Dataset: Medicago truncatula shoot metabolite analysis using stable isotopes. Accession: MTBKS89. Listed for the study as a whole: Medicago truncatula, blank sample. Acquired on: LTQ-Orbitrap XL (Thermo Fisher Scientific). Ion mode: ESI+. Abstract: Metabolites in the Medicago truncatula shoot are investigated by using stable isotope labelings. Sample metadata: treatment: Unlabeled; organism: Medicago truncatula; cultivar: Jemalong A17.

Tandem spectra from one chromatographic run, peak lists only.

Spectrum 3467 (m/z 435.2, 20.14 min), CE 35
m/z 309.0[999] / 417.0[492] / 272.9[383] / 249.0[237] / 254.9[181] / 399.2[172] / 151.1[143] / 164.1[138] / 129.1[127] / 381.2[119] / 416.3[112] / 310.1[98] / 165.1[71] / 209.2[65]

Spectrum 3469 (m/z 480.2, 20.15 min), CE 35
m/z 434.9[999] / 249.0[364] / 151.2[292] / 399.1[230] / 417.0[155] / 381.1[147] / 277.0[102] / 436.3[95] / 231.1[94] / 169.1[80] / 462.3[76] / 363.2[69] / 259.2[51]

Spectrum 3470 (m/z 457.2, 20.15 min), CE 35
m/z 413.3[999] / 371.3[45]

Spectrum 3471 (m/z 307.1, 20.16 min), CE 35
m/z 289.1[999] / 261.1[212]

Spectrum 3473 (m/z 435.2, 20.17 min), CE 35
m/z 309.1[999] / 416.9[696] / 272.9[523] / 249.0[362] / 209.2[327] / 151.1[288] / 399.1[260] / 164.1[209] / 255.0[182] / 227.1[171] / 381.1[165] / 308.4[143] / 416.2[132] / 129.0[131]

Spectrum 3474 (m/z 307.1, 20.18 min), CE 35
m/z 289.1[999] / 261.1[207]

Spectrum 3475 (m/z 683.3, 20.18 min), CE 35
m/z 665.2[999] / 651.2[440] / 633.3[323] / 647.2[261] / 629.4[85] / 345.1[78] / 615.2[75] / 303.2[74] / 313.2[67] / 512.2[51] / 321.1[49]

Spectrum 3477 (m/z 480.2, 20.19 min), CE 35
m/z 435.1[999] / 249.0[571] / 151.0[544] / 434.5[442] / 399.1[404] / 381.2[282] / 462.3[231] / 417.3[223] / 436.3[193] / 231.1[153] / 416.6[150] / 169.0[143] / 277.1[135] / 363.1[131]

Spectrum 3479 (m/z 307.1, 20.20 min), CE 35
m/z 289.1[999] / 261.1[249] / 290.1[127]

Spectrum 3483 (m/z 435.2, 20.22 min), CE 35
m/z 209.2[999] / 227.1[492] / 416.2[127] / 191.2[104] / 417.3[104] / 210.2[99] / 173.1[97] / 389.1[82] / 167.1[80] / 391.1[79] / 199.2[74] / 329.2[51] / 372.2[40]

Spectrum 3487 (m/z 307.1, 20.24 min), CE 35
m/z 289.1[999] / 261.2[232]

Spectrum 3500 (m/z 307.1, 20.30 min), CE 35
m/z 289.1[999] / 261.1[240]

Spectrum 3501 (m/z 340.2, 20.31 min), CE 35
m/z 304.9[999] / 231.0[238] / 287.0[177] / 249.1[165]

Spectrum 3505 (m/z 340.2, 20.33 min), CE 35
m/z 304.9[999] / 231.0[244] / 248.9[183] / 287.2[178] / 127.1[40]

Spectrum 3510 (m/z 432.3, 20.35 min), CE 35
m/z 225.1[999] / 387.1[726] / 207.0[384] / 386.4[156] / 224.5[114] / 189.2[98] / 137.1[87]

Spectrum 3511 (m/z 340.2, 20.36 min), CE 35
m/z 304.9[999] / 231.1[249] / 287.1[176] / 248.9[176]

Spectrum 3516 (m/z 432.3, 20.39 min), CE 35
m/z 225.0[999] / 386.9[755] / 207.1[316] / 189.1[76] / 137.1[76]

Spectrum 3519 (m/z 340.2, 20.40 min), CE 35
m/z 304.9[999] / 231.0[245] / 286.9[202] / 248.9[177] / 127.0[43]

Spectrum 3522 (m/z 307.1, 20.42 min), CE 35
m/z 289.1[999] / 261.1[287] / 175.1[43]

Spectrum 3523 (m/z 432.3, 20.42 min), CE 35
m/z 225.0[999] / 387.0[694] / 207.0[367] / 386.3[105] / 137.1[68] / 189.3[65]

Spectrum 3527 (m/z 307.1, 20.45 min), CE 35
m/z 289.1[999] / 261.1[311] / 290.1[162] / 262.1[52] / 175.2[44]

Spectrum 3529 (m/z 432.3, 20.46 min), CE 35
m/z 225.0[999] / 387.0[700] / 207.1[547] / 415.3[273] / 386.4[217] / 414.3[116] / 189.2[104] / 369.2[95] / 311.2[77] / 137.2[66] / 351.2[54] / 368.5[50]

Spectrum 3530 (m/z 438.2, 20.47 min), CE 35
m/z 361.1[999] / 393.1[58]

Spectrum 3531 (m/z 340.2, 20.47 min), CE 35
m/z 304.9[999] / 249.1[206] / 231.2[201] / 287.0[154] / 322.4[73] / 248.4[42]

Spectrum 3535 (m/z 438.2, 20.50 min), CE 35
m/z 361.2[999] / 393.1[106] / 392.2[42]

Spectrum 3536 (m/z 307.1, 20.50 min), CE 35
m/z 290.1[999] / 262.1[257] / 261.4[43]

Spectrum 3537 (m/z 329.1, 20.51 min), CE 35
m/z 285.2[999]

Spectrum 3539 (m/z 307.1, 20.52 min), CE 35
m/z 289.1[999] / 261.2[315] / 290.1[156] / 262.1[49] / 175.1[45]

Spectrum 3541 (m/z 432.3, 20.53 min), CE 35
m/z 386.9[999] / 207.1[894] / 225.0[705] / 415.3[653] / 369.1[304] / 414.3[98] / 189.1[92] / 311.3[67] / 149.1[56] / 367.7[41]

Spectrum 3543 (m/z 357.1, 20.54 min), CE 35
m/z 339.3[999] / 195.1[256] / 338.6[200] / 311.2[195] / 313.3[155] / 340.1[112] / 329.1[102] / 315.3[88] / 348.1[81] / 297.3[78] / 321.1[73] / 312.1[72] / 289.4[69] / 293.2[68]

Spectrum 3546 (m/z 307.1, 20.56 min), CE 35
m/z 289.0[999] / 261.0[262] / 175.2[41]

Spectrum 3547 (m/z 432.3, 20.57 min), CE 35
m/z 386.9[999] / 207.1[968] / 224.9[610] / 415.3[420] / 368.9[380] / 189.2[104] / 414.5[92] / 149.2[43]

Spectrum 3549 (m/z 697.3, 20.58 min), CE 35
m/z 319.2[999] / 337.1[743] / 363.3[680] / 301.2[515] / 665.2[203] / 259.3[201] / 679.4[191] / 345.3[156] / 331.2[123] / 361.1[119] / 678.7[113] / 661.1[107] / 535.1[95] / 680.3[80]

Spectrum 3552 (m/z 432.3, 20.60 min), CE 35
m/z 386.8[999] / 207.1[979] / 225.0[558] / 415.3[325] / 369.0[287] / 414.2[108] / 189.2[98] / 368.2[75] / 148.9[51] / 351.3[40]

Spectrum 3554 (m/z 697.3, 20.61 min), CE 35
m/z 319.2[999] / 337.2[831] / 363.2[738] / 301.2[545] / 679.3[220] / 259.1[195] / 665.4[185] / 361.2[122] / 535.1[111] / 345.1[109] / 344.1[87] / 331.3[87] / 661.5[77] / 680.4[69]

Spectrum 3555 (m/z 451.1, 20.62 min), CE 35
m/z 433.2[999] / 289.1[714] / 331.2[389] / 415.1[343] / 407.2[274] / 271.3[263] / 405.2[233] / 432.3[192] / 370.3[186] / 387.1[159] / 442.2[132] / 397.2[130] / 441.6[123] / 416.1[112]

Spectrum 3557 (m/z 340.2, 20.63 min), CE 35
m/z 249.0[999] / 322.7[368] / 231.0[121] / 321.4[54] / 304.9[50]

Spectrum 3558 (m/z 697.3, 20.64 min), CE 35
m/z 319.2[999] / 363.3[802] / 337.2[788] / 301.2[500] / 679.2[349] / 665.2[279] / 259.3[237] / 361.1[193] / 535.1[154] / 345.3[151] / 661.3[137] / 680.2[92] / 331.2[89] / 327.3[72]

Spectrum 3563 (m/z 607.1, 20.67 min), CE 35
m/z 255.1[999] / 256.2[138] / 431.1[107] / 560.1[78] / 561.1[47]

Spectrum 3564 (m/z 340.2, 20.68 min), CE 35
m/z 249.0[999] / 322.8[270] / 231.1[80]

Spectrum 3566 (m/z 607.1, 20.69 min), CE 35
m/z 255.2[999] / 256.2[160] / 431.2[105]

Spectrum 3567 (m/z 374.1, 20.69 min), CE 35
m/z 195.1[999] / 177.1[241] / 356.3[147] / 338.3[141] / 339.2[85] / 212.0[75] / 355.5[63] / 356.9[49]

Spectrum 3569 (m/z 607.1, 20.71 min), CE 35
m/z 255.1[999] / 256.2[134] / 431.2[109]

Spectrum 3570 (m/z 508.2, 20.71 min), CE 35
m/z 490.1[999] / 455.1[766] / 437.2[662] / 191.2[587] / 207.1[578] / 419.2[227] / 436.5[215] / 189.1[157] / 454.5[124] / 249.1[109] / 173.1[105] / 225.2[91] / 472.4[73] / 473.2[72]

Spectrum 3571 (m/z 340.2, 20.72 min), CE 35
m/z 248.9[999] / 322.9[212] / 231.2[71] / 322.2[69]

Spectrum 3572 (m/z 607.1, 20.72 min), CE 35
m/z 255.1[999] / 256.1[189] / 431.1[103]

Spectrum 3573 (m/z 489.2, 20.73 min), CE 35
m/z 471.2[999] / 241.1[271] / 223.1[45]

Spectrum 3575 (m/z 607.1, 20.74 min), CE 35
m/z 255.2[999] / 256.3[118] / 431.2[104]

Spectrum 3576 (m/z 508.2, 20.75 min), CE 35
m/z 490.1[999] / 437.1[769] / 455.1[708] / 191.2[624] / 207.2[531] / 419.3[220] / 189.2[158] / 473.1[134] / 454.5[126] / 225.1[95] / 249.1[83] / 436.3[77] / 173.2[58] / 231.1[53]

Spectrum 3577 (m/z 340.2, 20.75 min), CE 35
m/z 249.0[999] / 322.7[281] / 231.1[76]

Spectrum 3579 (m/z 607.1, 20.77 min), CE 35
m/z 255.2[999] / 256.2[230] / 431.2[109] / 432.2[40]

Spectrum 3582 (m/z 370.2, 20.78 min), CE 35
m/z 335.2[999] / 352.8[596] / 177.0[129] / 233.3[48]

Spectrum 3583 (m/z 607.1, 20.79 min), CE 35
m/z 255.2[999] / 431.1[122]

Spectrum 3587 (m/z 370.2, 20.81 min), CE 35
m/z 335.2[999] / 352.8[675] / 177.0[113] / 352.2[83] / 323.1[40]

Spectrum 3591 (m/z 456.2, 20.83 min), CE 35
m/z 315.2[999] / 428.3[524] / 439.2[422] / 411.4[71]

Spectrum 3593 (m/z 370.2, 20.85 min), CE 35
m/z 335.2[999] / 352.8[768] / 324.2[148] / 177.0[125] / 323.1[123] / 351.5[71] / 325.2[43]

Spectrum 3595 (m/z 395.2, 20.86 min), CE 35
m/z 377.2[999] / 249.0[675] / 363.1[606] / 376.5[536] / 289.2[493] / 359.1[411] / 146.1[394] / 224.1[355] / 350.2[275] / 349.1[244] / 351.3[228] / 238.1[194] / 341.0[115] / 348.3[108]

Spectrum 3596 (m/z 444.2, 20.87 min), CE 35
m/z 426.3[999] / 427.0[659] / 265.0[548] / 412.2[262] / 309.1[257] / 379.5[193] / 399.2[183] / 435.4[158] / 398.2[146] / 401.5[144] / 381.1[137] / 428.7[114] / 365.8[113] / 273.2[112]

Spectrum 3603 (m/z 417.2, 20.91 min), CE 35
m/z 373.3[999] / 289.2[594] / 245.2[171] / 227.1[128] / 399.2[97] / 331.2[86] / 169.2[47] / 271.2[44]

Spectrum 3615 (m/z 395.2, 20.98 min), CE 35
m/z 289.1[999] / 351.2[274] / 245.1[112] / 377.1[45]

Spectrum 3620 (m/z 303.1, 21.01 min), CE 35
m/z 285.2[999] / 185.1[539] / 257.2[229] / 152.1[171] / 260.2[149] / 258.8[110] / 171.1[108] / 267.3[105] / 303.3[96] / 240.2[92] / 193.3[88] / 253.0[84] / 169.2[79] / 247.4[79]

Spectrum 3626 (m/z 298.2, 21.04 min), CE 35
m/z 280.8[999] / 212.0[64] / 119.0[62] / 253.2[58] / 269.3[45] / 279.3[40]

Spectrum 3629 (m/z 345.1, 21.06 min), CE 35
m/z 206.1[999] / 313.2[125] / 140.0[102] / 207.1[74] / 204.1[56]

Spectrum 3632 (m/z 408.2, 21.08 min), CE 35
m/z 345.2[999] / 362.9[602]

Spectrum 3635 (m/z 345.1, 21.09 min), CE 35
m/z 206.1[999] / 313.2[136] / 140.1[103] / 207.1[85] / 204.1[65]

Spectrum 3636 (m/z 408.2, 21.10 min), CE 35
m/z 345.2[999] / 362.9[541] / 362.0[42]

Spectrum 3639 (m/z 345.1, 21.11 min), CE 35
m/z 206.2[999] / 207.1[866] / 314.3[166] / 140.0[123] / 313.3[68] / 205.2[68] / 328.2[63] / 141.1[59] / 204.1[51]

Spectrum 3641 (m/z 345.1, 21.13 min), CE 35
m/z 206.1[999] / 313.2[144] / 140.0[95] / 207.1[69] / 204.2[67]

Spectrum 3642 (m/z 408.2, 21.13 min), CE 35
m/z 345.2[999] / 363.0[470] / 362.2[57]

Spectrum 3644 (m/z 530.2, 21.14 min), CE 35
m/z 512.1[999] / 498.3[139] / 480.2[93]

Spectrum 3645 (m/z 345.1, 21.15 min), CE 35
m/z 206.2[999] / 207.2[962] / 314.3[224] / 140.1[122] / 205.3[90] / 328.2[83] / 141.1[69] / 204.1[62] / 313.2[56]

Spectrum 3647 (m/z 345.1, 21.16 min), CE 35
m/z 206.1[999] / 313.2[139] / 140.1[103] / 207.2[78] / 204.2[51] / 327.2[45]

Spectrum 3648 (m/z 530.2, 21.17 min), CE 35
m/z 512.1[999] / 498.4[238] / 497.8[134] / 480.2[104]

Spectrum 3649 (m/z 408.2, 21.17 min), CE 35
m/z 345.3[999] / 362.9[551] / 390.3[128]

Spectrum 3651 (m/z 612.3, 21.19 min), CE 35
m/z 415.2[999] / 432.8[312] / 594.1[266] / 414.5[256] / 580.2[196] / 379.1[186] / 397.3[159] / 559.0[108] / 602.7[89] / 231.0[67] / 396.5[66] / 576.3[65] / 603.5[64] / 577.2[60]

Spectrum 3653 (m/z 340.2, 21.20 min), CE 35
m/z 304.9[999] / 231.0[301] / 287.1[153] / 249.0[152] / 316.3[66] / 306.0[52]

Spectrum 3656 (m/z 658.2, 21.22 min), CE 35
m/z 355.2[999] / 622.6[565] / 592.8[499] / 446.7[180] / 592.1[169] / 639.4[134] / 613.4[106] / 622.0[104] / 614.4[102] / 604.7[100] / 640.3[97] / 537.2[95] / 416.8[87] / 531.3[82]

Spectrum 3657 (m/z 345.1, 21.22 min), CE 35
m/z 206.1[999] / 301.2[929] / 313.3[167] / 327.2[112] / 140.0[91] / 204.2[65] / 259.1[59]

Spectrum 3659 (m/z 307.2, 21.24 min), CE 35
m/z 145.0[999] / 109.1[396] / 127.0[224] / 289.1[155] / 274.2[86]

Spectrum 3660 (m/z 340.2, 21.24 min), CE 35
m/z 304.9[999] / 231.1[337] / 287.1[228] / 249.2[85] / 248.6[56] / 316.2[48] / 127.0[45]

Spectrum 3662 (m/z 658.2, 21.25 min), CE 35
m/z 355.3[999] / 622.6[737] / 592.7[631] / 446.8[191] / 639.3[141] / 640.2[134] / 535.8[129] / 605.0[124] / 621.7[121] / 536.9[113] / 613.4[102] / 626.4[99] / 482.2[89] / 481.3[75]

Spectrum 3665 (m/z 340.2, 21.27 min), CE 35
m/z 304.9[999] / 231.0[310] / 287.1[199] / 249.0[146] / 306.0[56] / 127.1[45]

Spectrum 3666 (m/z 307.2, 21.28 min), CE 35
m/z 145.0[999] / 289.2[935] / 109.1[416] / 127.0[253] / 275.2[65] / 261.1[53]

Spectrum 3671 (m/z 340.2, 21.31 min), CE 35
m/z 305.0[999] / 231.1[332] / 287.1[190] / 304.4[175] / 249.1[130] / 306.1[55] / 230.5[43] / 127.2[40]

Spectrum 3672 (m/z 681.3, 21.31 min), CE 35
m/z 663.3[999] / 645.3[453] / 337.1[159] / 319.2[134] / 301.2[96] / 631.2[77]

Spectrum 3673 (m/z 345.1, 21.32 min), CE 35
m/z 206.1[999] / 301.2[462] / 313.3[132] / 140.1[102] / 204.2[72] / 327.1[47]

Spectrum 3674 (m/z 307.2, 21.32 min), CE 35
m/z 289.2[999] / 145.0[475] / 109.2[256] / 261.1[141] / 127.1[129] / 257.4[74] / 271.2[69] / 291.3[66] / 263.4[65] / 290.3[65] / 243.1[65] / 288.1[64] / 275.3[63] / 292.3[45]

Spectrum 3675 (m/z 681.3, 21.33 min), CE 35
m/z 663.3[999] / 645.2[566] / 664.3[273] / 337.1[252] / 319.2[230] / 301.2[147] / 646.2[145] / 631.2[133] / 649.3[76] / 338.2[44] / 302.2[41]

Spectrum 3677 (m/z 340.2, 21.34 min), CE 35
m/z 305.0[999] / 231.0[346] / 287.1[190] / 248.9[147] / 304.4[131] / 305.9[48] / 127.1[45]

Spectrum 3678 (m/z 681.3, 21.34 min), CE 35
m/z 663.3[999] / 645.2[471] / 337.2[151] / 319.3[140] / 631.2[97] / 301.2[90]

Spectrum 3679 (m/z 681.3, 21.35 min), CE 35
m/z 663.3[999] / 645.2[544] / 337.2[210] / 319.2[198] / 301.2[119] / 631.1[108] / 664.3[71] / 649.3[63] / 646.3[42]
